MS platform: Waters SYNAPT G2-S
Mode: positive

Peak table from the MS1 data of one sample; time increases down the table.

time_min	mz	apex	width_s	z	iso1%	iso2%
1.53	240.954	2.8e2	10	-	-	-
1.53	131.029	2.0e2	8	-	-	-
1.55	297.145	1.0e3	12	1	27	-
1.55	157.084	3.4e2	10	-	-	-
1.55	414.854	3.3e2	22	-	-	-
1.55	416.864	2.4e2	8	-	-	-
1.55	205.920	2.3e2	10	-	-	-
1.57	145.036	5.3e2	17	-	-	-
1.57	201.074	3.4e2	6	-	-	-
1.57	178.959	2.8e2	17	-	-	-
1.57	426.907	2.5e2	12	-	-	-
1.57	212.966	2.3e2	18	-	-	-
1.57	318.957	2.2e2	11	-	-	-
1.57	318.994	2.0e2	23	-	-	-
1.57	241.015	1.9e2	11	-	-	-
1.59	239.149	7.0e2	4	-	-	-
1.59	141.110	3.7e2	10	-	-	-
1.59	129.015	2.9e2	12	-	-	-
1.59	125.108	2.0e2	8	-	-	-
1.59	244.949	1.9e2	9	-	-	-
1.60	354.874	4.4e2	20	-	-	-
1.60	258.964	4.2e2	57	-	-	-
1.60	302.927	2.0e2	8	-	-	-
1.62	187.144	8.4e2	5	-	-	-
1.62	352.913	3.0e2	22	-	-	-
1.62	258.968	2.4e2	8	-	-	-
1.62	205.954	2.4e2	13	-	-	-
1.62	117.980	2.4e2	46	-	-	-
1.62	282.941	2.4e2	21	-	-	-
1.62	356.885	2.1e2	8	-	-	-
1.62	158.963	2.1e2	45	-	-	-
1.62	416.850	1.6e2	11	-	-	-
1.65	219.027	6.6e2	17	-	-	-
1.65	275.049	3.4e2	5	-	-	-
1.65	430.887	3.0e2	33	-	-	-
1.65	195.036	2.6e2	11	-	-	-
1.65	225.112	2.3e2	9	-	-	-
1.65	378.921	1.9e2	18	-	-	-
1.65	270.920	1.6e2	9	-	-	-
1.65	206.953	1.6e2	30	-	-	-
